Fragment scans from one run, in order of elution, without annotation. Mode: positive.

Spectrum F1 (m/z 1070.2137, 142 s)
487.2762 291
488.2788 37
546.3508 964
547.3535 253
805.0207 20
1070.2124 999

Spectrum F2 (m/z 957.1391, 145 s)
104.1081 49
487.2797 77
546.3497 421
562.3262 18
616.1760 13
617.1769 19
786.4734 20
816.0165 187
901.4571 40
957.1434 999

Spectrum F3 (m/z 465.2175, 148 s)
59.0612 29
119.0857 59
131.0823 43
195.1168 33
197.0733 71
209.1274 23
220.1245 322
222.1408 24
223.1456 117
225.0691 65
234.1409 24
235.1474 999
236.1494 70
237.1620 226
281.1157 80
313.1358 84
331.1446 563
331.1711 23
361.1975 95
404.2280 38
405.2261 25
465.2154 255

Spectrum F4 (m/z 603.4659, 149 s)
59.0612 55
100.1141 46
104.1114 26
262.0556 31
321.2091 969
348.2976 48
433.1560 53
434.1382 71
434.1617 27
483.1967 47
541.2243 20
586.4601 21
603.4652 999

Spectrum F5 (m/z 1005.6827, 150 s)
369.2969 46
506.3548 29
524.3691 999
546.3533 27
945.5051 130
1005.6797 494

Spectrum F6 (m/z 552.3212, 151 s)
88.1132 237
104.1075 199
125.0018 47
184.0732 841
185.0754 170
186.0766 170
258.1088 47
400.2220 46
449.2619 57
534.3824 569
535.2878 60
535.3066 45
550.6404 75
552.3257 999

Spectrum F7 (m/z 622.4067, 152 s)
104.1072 39
162.9478 23
184.0726 251
282.0416 9
443.2296 11
447.2173 26
459.2167 48
503.2405 35
503.2680 8
506.2930 79
546.3439 14
562.2150 18
562.3147 118
563.2664 11
563.3116 12
591.8279 9
592.3167 13
620.4119 14
622.4056 999

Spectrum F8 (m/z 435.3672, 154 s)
88.1111 367
89.0583 82
89.1165 287
100.1084 131
133.0818 401
133.0903 100
165.0342 108
193.2001 121
229.0082 132
239.1361 168
239.1500 999
352.1688 734
352.1959 367
375.2315 506
400.3303 87
417.3203 266
417.3472 444
417.3643 514
418.3352 623

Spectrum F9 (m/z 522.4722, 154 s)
86.0972 37
88.1142 459
104.1072 174
184.0740 787
339.2866 39
379.0992 41
435.1565 26
449.1251 112
504.3510 347
505.2370 66
505.2593 85
522.4741 999

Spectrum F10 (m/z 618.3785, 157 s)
88.0756 6
88.1134 305
119.0859 8
531.2717 57
559.1604 13
560.3704 8
618.3775 999

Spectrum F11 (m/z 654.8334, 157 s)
337.0243 53
393.0864 49
469.1180 36
525.1801 165
526.1849 29
581.2419 556
582.2460 137
637.3039 999
638.3094 455
654.8317 35

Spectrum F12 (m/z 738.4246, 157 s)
60.0836 8
100.1122 20
101.1127 11
102.0911 10
102.1291 319
525.1779 14
581.2411 55
637.3050 136
659.2823 7
736.0849 7
738.4205 999

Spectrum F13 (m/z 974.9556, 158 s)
581.2402 141
637.3045 999
638.3085 107
639.3099 76
640.3209 41
654.3270 182
655.3385 33
656.3421 21
659.2862 723
966.4421 38
974.9557 739

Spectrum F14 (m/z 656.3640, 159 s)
526.1828 43
527.1849 78
582.2452 110
583.2474 308
637.3009 22
638.3071 50
639.3087 999

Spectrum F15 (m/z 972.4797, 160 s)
525.1813 28
581.2433 193
637.3040 999
638.3104 32
654.3311 383
972.4794 270

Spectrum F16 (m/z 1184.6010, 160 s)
119.0851 28
397.1997 53
411.1812 26
531.2726 999
548.2988 88
637.3033 145
654.3286 58
1184.5961 509

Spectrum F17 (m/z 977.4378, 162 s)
341.1508 43
341.2498 21
369.2884 67
637.2891 44
638.3102 110
659.2831 999
675.2575 60
695.3631 31
696.3478 46
696.3885 92
724.4290 125
917.4205 53
977.4323 935

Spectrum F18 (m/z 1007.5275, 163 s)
369.2975 999
370.3002 987
370.3646 57
371.2794 57
371.3000 279
616.1634 110
637.2995 431
637.3210 84
638.2878 75
638.3192 56
654.3128 114
659.2939 143
677.2625 183
682.3680 39
695.3612 59
724.4250 287
946.5128 68
946.5531 68
947.3880 160
947.4749 91
947.5140 134
1007.5325 454

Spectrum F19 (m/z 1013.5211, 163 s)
376.3187 999
377.3251 766
553.2475 62
560.3723 63
576.3348 64
637.3065 550
654.3243 113
659.2830 665
660.2704 68
660.2917 129
682.3606 92
736.4172 423
828.3572 76
893.2565 387
893.3094 53
951.8244 54
953.3736 354
953.5370 286
953.5747 82
974.8822 83
974.9351 83
1013.5117 211

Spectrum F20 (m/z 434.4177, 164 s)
88.1130 999
378.1019 28
416.3659 25
417.2219 54
417.3303 43
434.4182 810

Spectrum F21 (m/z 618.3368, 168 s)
88.1133 999
531.2733 80

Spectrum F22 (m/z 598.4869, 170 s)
59.0624 19
89.0610 18
133.0846 34
177.1113 22
221.1393 8
255.2685 5
299.2987 12
343.3214 16
371.2259 33
404.2028 5
456.1519 6
538.2823 34
539.2531 6
539.3128 6
540.3826 8
545.4850 8
563.4890 6
580.5007 5
581.3391 9
581.4606 255
598.4865 999

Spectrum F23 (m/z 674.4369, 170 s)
100.1122 16
143.1147 24
144.1185 14
184.0726 146
377.0922 48
433.1566 93
527.3105 13
555.1750 19
557.1757 14
614.1810 648
614.3109 37
614.3577 14
616.1757 388
674.4370 999

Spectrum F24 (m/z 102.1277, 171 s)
58.0689 23
60.0477 596
60.0843 321
102.1294 999

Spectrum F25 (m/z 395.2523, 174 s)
88.1122 29
102.1289 10
127.0861 6
195.1270 9
274.9391 8
296.3021 9
308.1785 10
312.1587 20
321.2073 111
335.2281 105
353.2310 5
378.3331 14
395.2553 999

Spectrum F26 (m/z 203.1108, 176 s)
83.0002 999
84.9965 158
101.0098 598
102.0844 162
102.1264 69
111.0043 48
128.9532 104
143.0179 657
143.0546 878
159.0981 58
161.0952 349
203.1096 387

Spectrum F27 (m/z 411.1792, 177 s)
59.0632 48
88.1158 175
105.0692 42
119.0872 90
133.0668 561
290.9365 70
329.2430 112
351.3039 288
351.3193 155
352.1955 155
411.1790 999

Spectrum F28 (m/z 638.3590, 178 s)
100.1135 100
394.0792 13
394.0926 29
483.1808 18
483.2050 13
518.0228 14
521.1290 18
525.1843 28
526.1876 82
539.2489 23
539.2701 27
553.2556 92
554.2744 14
567.4273 32
576.3334 29
578.1614 15
578.1815 24
578.3286 15
581.2311 24
582.2482 266
621.3245 39
638.3569 999

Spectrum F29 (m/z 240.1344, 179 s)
73.0303 25
84.0857 65
85.0412 282
127.0863 519
149.0207 25
153.0994 51
155.1192 26
156.0540 21
156.0734 10
164.0783 21
170.0785 22
180.9914 17
195.1203 17
198.0872 53
198.1239 29
223.1055 31
240.1333 999

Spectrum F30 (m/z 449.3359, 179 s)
59.0631 503
59.0850 16
89.0627 15
119.0909 18
237.1431 25
366.2380 15
367.2703 123
389.2348 48
389.2568 183
431.0969 11
431.3416 44
449.3387 999

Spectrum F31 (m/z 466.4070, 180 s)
89.0611 65
133.0866 90
151.0966 25
177.1119 20
239.1491 250
253.1746 17
294.3107 54
299.2918 37
343.3254 20
379.2374 29
405.2289 21
406.2311 155
413.3217 30
431.3286 56
434.2853 20
449.3831 830
466.4091 999

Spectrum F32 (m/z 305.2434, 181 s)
69.0689 26
88.1148 34
113.0572 17
113.0654 17
114.0623 56
119.0871 43
157.0138 20
167.0021 27
184.9691 32
200.1753 15
245.0789 53
263.1167 34
263.1487 17
288.1458 36
288.1925 27
305.2415 999

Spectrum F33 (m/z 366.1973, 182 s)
88.1135 442
127.0892 45
180.0812 20
181.0646 27
198.1287 21
201.0476 137
203.0401 21
212.1429 29
220.1377 29
223.1000 44
265.1243 32
265.1725 24
279.0938 999
279.1777 75
282.1906 50
283.1506 33
283.2112 25
298.2975 26
324.1999 27
349.3038 74
366.1994 333

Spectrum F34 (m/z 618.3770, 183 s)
88.0784 17
88.1135 323
119.0845 7
161.1319 16
263.1304 10
397.1985 18
411.3196 16
531.2704 67
558.1645 8
558.2111 10
559.1670 59
573.3229 29
616.3668 13
618.3733 999

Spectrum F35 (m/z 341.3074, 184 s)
59.0628 97
95.0852 43
127.0861 22
152.0672 28
167.0840 38
171.0686 21
229.0398 42
229.0519 52
247.0527 39
265.0577 37
281.0479 50
296.2906 23
296.3061 23
323.2244 999
341.3047 204

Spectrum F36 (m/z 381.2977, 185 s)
84.0867 6
88.1168 15
185.0990 9
196.1302 7
200.9679 5
260.9521 10
280.1117 8
321.2055 17
321.2220 7
323.2260 108
341.2367 9
364.3093 14
381.2958 999

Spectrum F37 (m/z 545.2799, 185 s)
104.1076 71
119.0826 61
133.0676 56
133.0976 100
183.0372 139
184.0730 236
229.0014 205
323.2240 122
379.1139 63
397.1837 71
425.2159 192
435.1683 999
485.1156 89
485.2086 158
485.2784 185
485.3313 67
485.3810 45
486.2655 106
499.3267 57
510.2310 46
527.3308 132
545.2745 804

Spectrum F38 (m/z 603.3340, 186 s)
59.0620 279
166.0220 160
184.0750 164
219.1767 338
241.1529 188
259.1050 130
384.1832 342
385.1845 198
439.2057 999
482.2190 317
483.1556 133
483.2065 694
483.2316 310
483.2874 177
520.2758 184
543.2391 141
585.4727 585

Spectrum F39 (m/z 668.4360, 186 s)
309.2098 472
310.2130 369
323.2260 546
324.2285 448
383.2475 74
384.2515 63
607.4993 97
608.4999 999
650.5083 23
668.4401 98

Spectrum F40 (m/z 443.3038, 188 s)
309.2091 221
323.2253 999
383.2457 192

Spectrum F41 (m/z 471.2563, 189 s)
323.2246 26
327.0773 6
327.2877 13
328.2917 106
370.1244 7
412.1795 5
413.2634 11
436.2892 103
454.2222 21
454.3003 29
471.2542 999

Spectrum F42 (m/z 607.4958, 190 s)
323.2244 999
341.2398 29
547.2376 24
607.4942 734

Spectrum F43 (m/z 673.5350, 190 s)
329.2418 999
367.2811 162
389.2625 49
613.4992 57
673.5310 620

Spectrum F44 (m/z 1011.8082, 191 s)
309.2099 37
635.4888 21
653.4988 25
667.5167 824
727.5364 123
1011.8089 999

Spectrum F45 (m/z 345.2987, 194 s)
57.0720 37
71.0879 57
95.0885 36
98.9853 48
165.0031 70
174.9907 53
181.0128 145
225.0090 61
252.0548 38
253.2531 253
262.1134 37
262.9806 49
269.3031 38
271.2613 67
285.0620 53
287.3156 99
327.2131 39
327.2889 999
328.0092 76
328.0812 576
328.1810 41
345.3007 553

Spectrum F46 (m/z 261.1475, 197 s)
54.9876 62
82.9965 51
84.0801 51
98.9772 999
99.9784 436
139.9992 247
141.0361 133
141.0487 99
142.0302 133
158.9867 106
158.9969 141
159.0437 246
159.9979 141
160.0341 265
178.0603 112
200.9838 119
201.0258 198
201.1299 119
226.1857 126

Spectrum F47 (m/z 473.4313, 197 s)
59.0638 101
88.1130 934
286.3038 28
301.1415 76
353.2346 91
353.2550 31
413.2650 746
473.4320 999

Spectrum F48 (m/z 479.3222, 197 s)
59.0623 28
88.1134 999
89.1150 293
358.9582 29
415.3745 62
419.1569 41
425.3505 22
443.3753 39
461.3818 129
479.3224 149

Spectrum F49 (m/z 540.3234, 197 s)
59.0614 13
88.1125 458
177.1106 28
184.0673 22
256.3056 34
286.3055 12
327.1970 47
327.2137 20
349.2463 34
371.3387 11
372.9722 21
400.9603 11
400.9886 26
436.3453 15
480.2292 28
480.2714 12
496.2734 12
522.1026 17
522.3510 17
523.0969 28
523.4208 62
540.3220 999

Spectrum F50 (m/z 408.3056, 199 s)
71.0871 26
113.1332 28
149.0230 999
167.0341 135
221.1742 36
250.1771 40
261.1482 32
279.1588 92
391.2832 563
408.3105 69

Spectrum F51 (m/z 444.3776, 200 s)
59.0633 318
88.1122 52
102.1264 41
133.0922 36
151.0757 27
175.9172 52
185.1169 99
279.9651 26
286.3074 45
309.2078 58
315.1754 148
323.2223 254
324.2296 366
361.1692 42
384.2526 142
384.2859 39
399.2463 77
409.3721 56
409.3980 65
427.3042 350
427.3782 207
444.3763 999

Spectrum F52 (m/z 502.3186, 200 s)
88.1139 315
100.1120 81
111.0937 16
322.2461 21
323.2293 67
324.2355 37
341.2378 21
382.2628 230
414.2647 68
425.3178 23
442.0569 18
442.2780 28
442.2988 24
459.2917 47
467.3789 39
484.3610 27
484.3878 19
485.2624 19
485.3353 50
485.3563 23
500.7780 34
502.3159 999

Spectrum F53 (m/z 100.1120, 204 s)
53.0425 42
55.0574 999
58.0672 21
83.0879 826
100.1141 932

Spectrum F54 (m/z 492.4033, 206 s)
100.1145 39
102.1291 999
307.1115 20
363.1724 50
419.2275 37
475.2961 48
492.4029 550

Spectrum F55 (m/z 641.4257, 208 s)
219.1737 534
250.1755 24
286.3080 361
356.3513 151
358.3620 35
413.2670 51
430.3577 22
447.3832 271
448.3853 999
458.3907 60
458.4163 39
579.2762 21
581.2074 21
582.3885 138

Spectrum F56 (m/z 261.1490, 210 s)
83.0030 129
88.1166 69
98.9755 999
99.9798 241
140.0022 316
140.9625 168
141.0045 131
141.0394 305
159.0321 492
159.9666 99
159.9972 93
160.0357 441
178.0701 84
200.0557 163
200.9648 253
201.0123 111
201.0293 67
201.0620 141
201.0949 245
203.0646 90
219.0931 163
261.1524 102

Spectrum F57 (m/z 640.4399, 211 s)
250.1812 39
371.2246 19
413.2582 28
429.3739 23
447.3820 758
471.3742 21
580.2048 25
595.3871 19
640.4385 999

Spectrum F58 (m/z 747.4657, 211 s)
177.0864 47
219.1741 40
294.1039 30
339.3377 22
356.3522 999
357.2895 28
357.3550 998
400.1514 69
413.2513 23
413.2668 31
414.2692 56
438.1983 53
456.2120 39
506.1930 279
562.2537 210
600.2888 29
618.3121 643
674.3792 240
687.3793 23
716.3204 26
730.4440 132
747.4648 430

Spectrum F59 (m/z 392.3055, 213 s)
57.0729 22
71.0872 34
113.1328 22
149.0234 999
150.0266 500
167.0343 136
168.0369 74
262.1527 25
279.1606 40
280.1632 78

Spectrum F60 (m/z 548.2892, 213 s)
119.0857 207
133.0640 64
235.1500 27
243.1011 27
263.1271 27
307.1154 32
397.1990 119
489.2616 25
531.2727 999
548.2927 61

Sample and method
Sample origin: Rattus norvegicus
Study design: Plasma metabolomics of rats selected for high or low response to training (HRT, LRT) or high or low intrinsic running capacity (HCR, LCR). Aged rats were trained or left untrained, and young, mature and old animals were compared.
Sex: Female
Strain: high responder to training (HRT)
Time: 106 week of age
Material: plasma
Treatment: 8 weeks exercise training
Method: RP LC-QTOF
Title: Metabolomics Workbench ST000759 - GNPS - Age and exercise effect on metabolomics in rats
